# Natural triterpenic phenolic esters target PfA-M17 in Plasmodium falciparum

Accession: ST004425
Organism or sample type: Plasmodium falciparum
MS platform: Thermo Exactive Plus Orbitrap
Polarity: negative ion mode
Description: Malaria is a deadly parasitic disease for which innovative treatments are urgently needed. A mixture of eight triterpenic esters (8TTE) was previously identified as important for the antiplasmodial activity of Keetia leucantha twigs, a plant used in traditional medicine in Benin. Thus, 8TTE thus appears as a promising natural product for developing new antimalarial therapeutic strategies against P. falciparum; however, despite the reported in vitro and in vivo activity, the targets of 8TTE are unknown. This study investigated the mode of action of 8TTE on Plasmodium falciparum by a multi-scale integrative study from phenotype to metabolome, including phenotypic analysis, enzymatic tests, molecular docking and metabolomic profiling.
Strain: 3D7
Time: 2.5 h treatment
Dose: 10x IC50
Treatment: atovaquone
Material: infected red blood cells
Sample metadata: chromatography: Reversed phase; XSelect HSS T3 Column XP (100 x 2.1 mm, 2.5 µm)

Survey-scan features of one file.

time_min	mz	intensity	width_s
19.20	387.241	1.7e6	6
19.20	331.179	1.5e6	9
19.20	608.389	1.1e6	9
19.20	552.400	9.4e5	8
19.20	664.452	8.3e5	6
19.20	522.353	8.2e5	10
19.20	280.227	7.4e5	4
19.20	381.239	6.8e5	71
19.20	606.447	6.0e5	4
19.20	279.171	5.4e5	7
19.21	318.227	2.8e6	6
19.21	380.207	1.4e6	6
19.21	610.405	1.2e6	6
19.21	252.196	1.0e6	12
19.21	296.176	6.6e5	4
19.21	258.207	5.8e5	10
19.21	331.223	5.8e5	6
19.22	613.405	3.1e6	4
19.22	592.395	2.8e6	4
19.22	315.192	2.1e6	4
19.22	594.411	1.8e6	6
19.22	648.457	1.8e6	4
19.22	577.384	1.5e6	6
19.22	551.369	7.8e5	6
19.22	585.411	5.2e5	7
19.23	596.426	4.1e6	6
19.23	402.210	2.2e6	5
19.23	609.374	2.0e6	4
19.23	366.227	1.4e6	10
19.23	525.353	1.3e6	10
19.23	583.395	1.1e6	7
19.23	401.214	1.1e6	4
19.23	611.390	9.5e5	5
19.23	343.247	8.2e5	6
19.23	555.400	6.6e5	6
19.23	451.317	5.9e5	6
19.23	387.249	5.5e5	11
19.24	606.411	2.4e6	4
19.24	313.165	1.4e6	6
19.24	608.426	1.1e6	5
19.24	622.514	1.0e6	4
19.24	624.421	8.9e5	6
19.24	523.337	8.2e5	5
19.24	357.206	7.9e5	4
19.24	537.353	7.1e5	4
19.24	620.426	7.0e5	6
19.24	626.437	6.7e5	7
19.24	307.238	5.8e5	6
19.24	400.288	5.2e5	6
19.25	358.203	3.8e6	4
19.25	309.218	3.4e6	8
19.25	580.431	3.3e6	4
19.25	278.175	2.5e6	7
19.25	610.442	1.8e6	4
19.25	313.249	1.7e6	5
19.25	607.395	1.6e6	5
19.25	609.483	1.2e6	4
19.25	666.468	1.1e6	5
19.25	625.587	9.2e5	3
19.25	612.530	8.9e5	5
19.25	510.390	7.2e5	6
19.25	345.194	7.1e5	4
19.25	331.238	7.1e5	5
19.25	650.435	7.1e5	4
19.25	663.469	6.8e5	3
19.25	427.353	5.9e5	7
19.25	568.504	5.7e5	4
19.26	297.217	5.6e6	9
19.26	357.238	5.5e6	11
19.26	596.535	4.6e6	4
19.26	425.337	3.3e6	5
19.26	371.290	3.1e6	6
19.26	423.322	2.2e6	12
19.26	373.311	2.1e6	5
19.26	349.225	1.8e6	4
19.26	565.384	1.8e6	8
19.26	661.453	1.7e6	6
19.26	594.447	1.5e6	5
19.26	293.175	1.4e6	4
19.26	251.176	1.3e6	6
19.26	661.562	1.1e6	3
19.26	344.257	1.0e6	4
19.26	317.199	9.3e5	3
19.26	575.416	9.3e5	5
19.26	368.207	7.5e5	6
19.26	333.194	7.5e5	9
19.26	347.209	7.5e5	6
19.26	308.186	7.1e5	36
19.26	541.457	6.6e5	6
19.26	623.499	5.6e5	5
19.26	665.484	5.5e5	3
19.26	351.222	5.5e5	3
19.26	418.243	5.3e5	4
19.27	428.311	2.7e6	6
19.27	384.241	2.6e6	4
19.27	304.168	1.5e6	3
19.27	581.488	1.4e6	3
19.27	697.536	1.2e6	4
19.27	702.515	1.2e6	4
19.27	351.228	1.0e6	11
19.27	405.251	9.1e5	5
19.27	410.290	7.9e5	5
19.27	540.436	6.5e5	3
19.27	264.160	5.7e5	14
19.28	429.296	3.4e6	6
19.28	339.228	2.5e6	7
19.28	356.243	2.4e6	12
19.28	372.219	1.7e6	4
19.28	659.473	9.3e5	4
19.28	605.463	6.1e5	3
19.29	320.222	1.9e6	6
19.29	401.264	9.5e5	15
19.29	569.416	8.3e5	6
19.29	556.431	5.8e5	8
19.30	373.269	5.0e6	16
19.30	636.457	4.9e6	4
19.30	329.196	1.5e6	6
19.30	631.478	1.4e6	3
19.30	549.389	9.2e5	4
19.30	662.456	6.4e5	6
19.30	497.395	6.1e5	7
19.31	625.514	3.1e6	4
19.31	358.222	2.8e6	20
19.31	567.400	2.0e6	10
19.31	581.416	1.8e6	8
19.31	511.374	1.8e6	7
19.31	400.233	1.5e6	6
19.31	386.254	1.4e6	7
19.31	609.410	1.4e6	6
19.31	603.436	1.3e6	4
19.31	269.175	1.3e6	6
19.31	583.467	9.8e5	6
19.31	495.343	8.1e5	8
19.31	551.441	8.0e5	4
19.31	440.300	7.6e5	6
19.31	322.274	7.3e5	6
19.31	512.358	6.6e5	6
19.31	386.217	5.8e5	10
19.31	426.321	5.2e5	6
19.31	345.202	5.2e5	4
19.32	526.421	1.6e6	6
19.32	253.168	9.2e5	4
19.32	368.291	8.3e5	6
19.32	611.426	6.7e5	6
19.32	561.389	5.9e5	6
19.33	269.186	2.5e6	5
19.33	523.374	1.9e6	6
19.33	567.472	1.7e6	6
19.33	442.316	1.5e6	7
19.33	456.295	1.1e6	6
19.34	582.447	3.5e6	6
19.34	559.374	2.9e6	3
19.34	316.248	2.2e6	5
19.34	567.436	1.4e6	6
19.34	372.238	1.3e6	8
19.34	369.311	1.1e6	7
19.34	293.223	9.3e5	6
19.34	437.337	9.0e5	12
19.34	329.208	8.2e5	7
19.34	311.197	7.5e5	6
19.34	303.196	6.3e5	4
19.34	541.384	6.2e5	7
19.34	395.326	5.9e5	7
19.34	652.524	5.8e5	5
19.34	481.363	5.7e5	4
19.34	438.285	5.7e5	6
19.35	276.160	5.2e6	5
19.35	304.193	2.6e6	4
19.35	563.405	1.4e6	9
19.35	583.432	1.2e6	7
19.35	578.416	8.6e5	6
19.35	471.343	7.8e5	5
19.35	348.199	7.6e5	4
19.35	256.227	7.0e5	4
19.35	302.233	6.0e5	8
19.35	535.374	5.3e5	6
19.36	537.389	3.0e6	5
19.36	509.394	1.4e6	4
19.36	543.400	1.1e6	4
19.36	413.337	6.2e5	7
19.36	503.369	5.6e5	4
19.36	291.171	5.4e5	5
19.36	566.415	5.2e5	3
19.36	266.212	3.5e6	6
19.36	470.395	8.9e5	6
19.37	524.405	2.4e6	3
19.37	425.265	1.9e6	5
19.37	328.248	1.7e6	5
19.37	389.257	1.2e6	6
19.37	302.188	1.2e6	3
19.37	520.363	9.4e5	3
19.37	553.421	8.8e5	4
19.37	350.280	7.7e5	8
19.37	493.363	7.4e5	7
19.37	538.421	6.0e5	4
19.37	267.207	5.7e5	6
19.37	411.249	5.5e5	21
19.38	317.199	4.4e6	4
19.38	369.274	2.1e6	6
19.38	293.186	1.4e6	6
